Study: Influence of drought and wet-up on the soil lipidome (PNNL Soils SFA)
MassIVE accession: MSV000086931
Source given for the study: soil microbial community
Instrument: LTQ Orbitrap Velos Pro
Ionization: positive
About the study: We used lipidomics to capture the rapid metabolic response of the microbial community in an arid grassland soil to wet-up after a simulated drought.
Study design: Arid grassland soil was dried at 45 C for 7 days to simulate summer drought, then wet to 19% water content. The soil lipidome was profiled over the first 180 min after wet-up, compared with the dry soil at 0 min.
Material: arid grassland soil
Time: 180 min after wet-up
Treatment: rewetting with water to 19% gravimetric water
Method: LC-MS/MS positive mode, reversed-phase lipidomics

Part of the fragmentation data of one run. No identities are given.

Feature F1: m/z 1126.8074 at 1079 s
++++ (over 70%): 661.449. ++ (10 to 30%): 643.409 1108.902. + (up to 10%): 625.471.

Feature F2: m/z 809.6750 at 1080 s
++++ (over 70%): 184.073. ++ (10 to 30%): 185.077 186.077.

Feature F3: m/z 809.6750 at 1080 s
++++ (over 70%): 791.734. +++ (30 to 70%): 696.613. ++ (10 to 30%): 183.993 707.548 728.770. + (up to 10%): 792.620 751.714 773.698 749.646 185.086 777.705 471.475 414.395 711.536 746.607.

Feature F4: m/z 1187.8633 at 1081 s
++++ (over 70%): 1169.971 1129.910. +++ (30 to 70%): 663.429. ++ (10 to 30%): 662.656 1155.932 1128.665 1124.914 661.472 664.526 1143.809 877.829. + (up to 10%): 1160.406 1170.767 909.411 1075.052 1141.638 995.843 617.414.

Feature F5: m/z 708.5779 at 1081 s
++++ (over 70%): 472.427. +++ (30 to 70%): 454.411. ++ (10 to 30%): 184.062 690.679. + (up to 10%): 689.650 185.056 473.460.

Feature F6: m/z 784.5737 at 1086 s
++++ (over 70%): 184.003. ++ (10 to 30%): 184.979 766.609 186.052. + (up to 10%): 594.602.

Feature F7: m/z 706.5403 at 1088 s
++++ (over 70%): 689.549 183.986. ++ (10 to 30%): 688.852. + (up to 10%): 429.276 687.649 690.266.

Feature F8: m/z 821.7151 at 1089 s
++++ (over 70%): 184.073. ++ (10 to 30%): 803.770 803.573 672.002 135.117 543.227 109.101 661.612 382.140 379.921 133.037 487.355 793.573 221.841 660.595 153.126 115.000 388.472.

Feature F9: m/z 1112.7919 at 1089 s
++++ (over 70%): 1112.791. ++ (10 to 30%): 606.521 643.387 625.363 521.434 201.124. + (up to 10%): 634.513 596.559 314.207 233.001 638.660 570.525 443.270 504.482 225.832 308.676 583.026 385.665.

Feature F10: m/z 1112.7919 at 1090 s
++++ (over 70%): 661.446. +++ (30 to 70%): 643.422. ++ (10 to 30%): 1094.859. + (up to 10%): 625.526 592.445 947.833.

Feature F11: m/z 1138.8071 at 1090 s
++++ (over 70%): 1138.800. +++ (30 to 70%): 632.532. ++ (10 to 30%): 547.445 643.383 614.529 450.430 397.241 625.367 660.533 296.197 201.123. + (up to 10%): 215.139 661.393 183.113 512.285 190.789 389.162 434.991.

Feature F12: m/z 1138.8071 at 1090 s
++++ (over 70%): 661.415. +++ (30 to 70%): 643.463. ++ (10 to 30%): 1120.917. + (up to 10%): 675.463 625.421 592.426 657.504 973.978.

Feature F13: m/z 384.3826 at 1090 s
++++ (over 70%): 384.385. +++ (30 to 70%): 97.101 366.373. ++ (10 to 30%): 111.116 354.373 135.117 95.085 114.091 121.101 149.132 109.101 331.335. + (up to 10%): 128.107 100.075 111.080 349.346 163.148 123.117.

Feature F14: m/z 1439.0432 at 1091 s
++++ (over 70%): 1263.079 1264.093.

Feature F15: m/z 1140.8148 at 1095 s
++++ (over 70%): 662.473. +++ (30 to 70%): 663.449 661.476 644.450 1122.902 645.427. ++ (10 to 30%): 643.451. + (up to 10%): 626.402 975.924 593.473 676.445 677.507 1122.267 1104.919 625.408.

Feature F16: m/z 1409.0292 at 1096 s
++++ (over 70%): 1233.081 1234.064.

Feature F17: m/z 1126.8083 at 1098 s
++++ (over 70%): 661.416. +++ (30 to 70%): 643.404. ++ (10 to 30%): 1108.854 675.389 657.416. + (up to 10%): 625.432 592.334 662.128.

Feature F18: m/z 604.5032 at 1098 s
++++ (over 70%): 586.576. +++ (30 to 70%): 587.528 375.242 376.269 265.232 544.525. ++ (10 to 30%): 585.608 255.186 227.219 321.270 568.471. + (up to 10%): 545.642 266.224 569.472 247.192 283.291 530.552 322.290.

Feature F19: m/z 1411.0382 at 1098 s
++++ (over 70%): 1234.200. +++ (30 to 70%): 1235.148. ++ (10 to 30%): 1233.339 1236.140.

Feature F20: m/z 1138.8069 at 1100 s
++++ (over 70%): 661.426. +++ (30 to 70%): 643.410. ++ (10 to 30%): 1120.898. + (up to 10%): 625.397 592.433 675.476.

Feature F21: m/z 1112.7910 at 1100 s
++++ (over 70%): 661.434. +++ (30 to 70%): 643.384. ++ (10 to 30%): 1094.819. + (up to 10%): 625.502 592.364 947.715.

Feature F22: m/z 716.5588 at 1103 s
++++ (over 70%): 561.514. +++ (30 to 70%): 183.999 698.622. ++ (10 to 30%): 554.576 697.691. + (up to 10%): 575.607 680.661 699.505.

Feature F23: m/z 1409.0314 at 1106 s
++++ (over 70%): 1233.127 1234.097.

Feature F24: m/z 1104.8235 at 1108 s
++++ (over 70%): 627.440. +++ (30 to 70%): 609.404. ++ (10 to 30%): 1086.838. + (up to 10%): 558.435 591.478 973.835.

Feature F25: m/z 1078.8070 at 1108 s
++++ (over 70%): 627.388. +++ (30 to 70%): 609.418. ++ (10 to 30%): 1060.811. + (up to 10%): 947.672 591.402 558.367 645.426.

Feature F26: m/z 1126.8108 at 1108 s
++++ (over 70%): 661.401. +++ (30 to 70%): 643.471 1108.894. ++ (10 to 30%): 675.408. + (up to 10%): 1082.846 657.519 804.543 1013.921 592.433 625.400 679.546 961.751 1109.926.

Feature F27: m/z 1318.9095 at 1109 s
++++ (over 70%): 1283.319 1301.028. +++ (30 to 70%): 729.684 1179.988 1034.940 911.782 1265.070 1300.426 1289.310 629.364 1112.500 1116.305 1265.892 647.522 1035.641 1041.979 727.614 425.433.

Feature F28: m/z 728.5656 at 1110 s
++++ (over 70%): 184.073. ++ (10 to 30%): 587.521 569.511. + (up to 10%): 551.500 303.287 363.309 302.283 710.662.

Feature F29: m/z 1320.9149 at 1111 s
++++ (over 70%): 1302.878 1288.902 839.647. +++ (30 to 70%): 956.838 480.319 717.550 897.228 1089.908 1080.874 1181.996 1040.889 596.560 1278.379 1200.139 815.784 885.840 1052.964 825.623.

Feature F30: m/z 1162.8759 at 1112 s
++++ (over 70%): 609.396. +++ (30 to 70%): 547.447 591.386. ++ (10 to 30%): 627.406 296.196 660.534 450.433 496.311 632.530 565.458 581.404 397.247 437.260 1072.700. + (up to 10%): 761.736 183.112 162.178 332.815.

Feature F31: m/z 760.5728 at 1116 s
++++ (over 70%): 184.073. ++ (10 to 30%): 185.076 186.077.

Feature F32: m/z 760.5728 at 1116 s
++++ (over 70%): 184.006. ++ (10 to 30%): 185.001 742.684 186.002. + (up to 10%): 702.683 741.889 684.698 666.654.

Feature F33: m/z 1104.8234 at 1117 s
++++ (over 70%): 627.434. +++ (30 to 70%): 609.437. ++ (10 to 30%): 1086.849 1104.835. + (up to 10%): 558.423 973.786 591.475.

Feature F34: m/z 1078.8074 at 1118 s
++++ (over 70%): 609.395 521.429. +++ (30 to 70%): 606.520 397.242 591.387 296.196 634.518 452.408 627.407 201.123 496.313. ++ (10 to 30%): 314.207 539.443 427.286 424.414 581.399 231.171 173.129.

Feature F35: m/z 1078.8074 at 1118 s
++++ (over 70%): 627.413. +++ (30 to 70%): 609.386. ++ (10 to 30%): 1060.838. + (up to 10%): 558.435 591.491 947.762 645.460 929.825.

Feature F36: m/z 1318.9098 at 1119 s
++++ (over 70%): 905.767. +++ (30 to 70%): 1016.062 1009.001 1283.073 783.431 809.798 389.167 1042.520 1123.981 1041.036 291.171 562.515 293.000 1301.119 929.725 1117.164 1069.921 1112.665.

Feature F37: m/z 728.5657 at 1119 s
++++ (over 70%): 184.073. + (up to 10%): 587.520 569.513 551.498 168.078 302.284.

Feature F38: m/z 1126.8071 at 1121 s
++++ (over 70%): 661.370. +++ (30 to 70%): 643.369. ++ (10 to 30%): 1126.810 1108.808. + (up to 10%): 625.339 592.405 961.753.

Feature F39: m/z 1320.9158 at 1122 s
++++ (over 70%): 1303.008. +++ (30 to 70%): 1285.052. ++ (10 to 30%): 1289.031 988.030 937.777 1042.605. + (up to 10%): 1277.252 1291.440 978.755 1252.872 589.575 877.673 1049.155 1274.035 1304.114 666.669 856.034 896.864.

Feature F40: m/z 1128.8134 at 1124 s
++++ (over 70%): 662.413 663.414. +++ (30 to 70%): 1110.838 661.445 644.417 645.498. ++ (10 to 30%): 643.465 676.475. + (up to 10%): 677.443 675.383 627.540 658.573 626.444 593.488 963.801 664.230 680.410.

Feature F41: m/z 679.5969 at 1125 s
++++ (over 70%): 679.595. ++ (10 to 30%): 338.268 152.056. + (up to 10%): 397.341 116.070 184.073 366.300 153.060 356.279.

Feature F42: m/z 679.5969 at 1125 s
++++ (over 70%): 338.242. +++ (30 to 70%): 661.625. ++ (10 to 30%): 397.325 151.986 660.643 366.269. + (up to 10%): 662.497 524.488 339.244 620.457 356.208 184.015 643.596.

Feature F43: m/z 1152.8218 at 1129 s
++++ (over 70%): 675.405. +++ (30 to 70%): 657.396 661.396 1134.837. ++ (10 to 30%): 643.398. + (up to 10%): 639.443 606.450 987.911.

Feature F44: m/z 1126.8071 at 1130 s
++++ (over 70%): 1126.801. ++ (10 to 30%): 620.534 643.378. + (up to 10%): 606.520 223.850 521.435 942.381 845.091 625.374 207.890 850.381 557.551 100.928 241.980 607.507 191.168 426.099 854.597.

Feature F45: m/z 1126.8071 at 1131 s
++++ (over 70%): 661.395. +++ (30 to 70%): 643.369 675.404. ++ (10 to 30%): 1108.786 657.511. + (up to 10%): 625.375 592.401 961.844.

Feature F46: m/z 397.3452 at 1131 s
++++ (over 70%): 261.180. ++ (10 to 30%): 379.281 163.069 177.099. + (up to 10%): 175.063 149.073 339.294 271.152 191.127 161.067 205.106 257.141 135.061 275.254 315.358 301.308 313.318 95.122.

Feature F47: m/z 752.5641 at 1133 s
++++ (over 70%): 184.073. +++ (30 to 70%): 752.570. ++ (10 to 30%): 104.107.

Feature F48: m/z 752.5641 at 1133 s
++++ (over 70%): 734.702. +++ (30 to 70%): 611.543 184.003. ++ (10 to 30%): 694.723 716.630 639.677. + (up to 10%): 735.616 733.609 720.797 717.617 572.555 590.581 638.656 692.613 466.441 708.671.

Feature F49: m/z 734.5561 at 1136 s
++++ (over 70%): 183.994. +++ (30 to 70%): 554.503. ++ (10 to 30%): 184.989 536.493 572.495. + (up to 10%): 716.640 556.519 474.399 276.206 715.572 186.016.

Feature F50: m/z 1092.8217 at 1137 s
++++ (over 70%): 620.535 609.401 535.448. +++ (30 to 70%): 627.406 296.194 496.306 314.204 591.375 1079.420. ++ (10 to 30%): 274.813 466.429 249.194 255.854 414.107 444.389 721.639 159.010 124.013.

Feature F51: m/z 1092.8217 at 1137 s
++++ (over 70%): 627.426. +++ (30 to 70%): 609.399. ++ (10 to 30%): 1074.829. + (up to 10%): 641.451 558.487 591.437 961.809 623.494.

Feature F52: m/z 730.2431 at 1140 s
++++ (over 70%): 681.197. ++ (10 to 30%): 575.564 237.045.

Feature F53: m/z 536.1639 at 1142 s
++++ (over 70%): 281.050. +++ (30 to 70%): 415.036 299.061. ++ (10 to 30%): 149.045 147.065 341.017 326.965 221.084. + (up to 10%): 223.063 344.976 359.028.

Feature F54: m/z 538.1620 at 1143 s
++++ (over 70%): 521.153. +++ (30 to 70%): 505.154. ++ (10 to 30%): 520.217 283.019. + (up to 10%): 281.053 282.035 504.181.

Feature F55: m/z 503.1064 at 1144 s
++++ (over 70%): 281.050. +++ (30 to 70%): 149.044 147.065 415.036 326.965 299.061. ++ (10 to 30%): 221.084 341.017 344.976. + (up to 10%): 359.028 239.094 167.055.

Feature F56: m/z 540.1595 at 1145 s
++++ (over 70%): 283.048. +++ (30 to 70%): 419.032 285.045 284.048 301.058 149.045. ++ (10 to 30%): 282.051 281.050 151.041 147.065 417.034 149.062 418.034 303.056 343.015 345.012 302.059 328.962.

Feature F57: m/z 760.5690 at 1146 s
++++ (over 70%): 184.073. ++ (10 to 30%): 185.077 186.077. + (up to 10%): 498.378.

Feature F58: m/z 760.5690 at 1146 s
++++ (over 70%): 184.015. +++ (30 to 70%): 498.432. ++ (10 to 30%): 185.029 480.453 186.002. + (up to 10%): 742.755 499.473 500.495 702.609 496.420 481.275.

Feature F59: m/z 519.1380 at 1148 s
++++ (over 70%): 503.061. +++ (30 to 70%): 280.981. + (up to 10%): 299.040 500.501 501.503 264.205.

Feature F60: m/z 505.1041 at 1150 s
++++ (over 70%): 149.045 147.065 283.048 281.050. +++ (30 to 70%): 417.034 328.963 301.059 282.051 346.973 151.041 221.084 343.014. ++ (10 to 30%): 299.061 326.962 149.062 223.081 300.062 327.965.
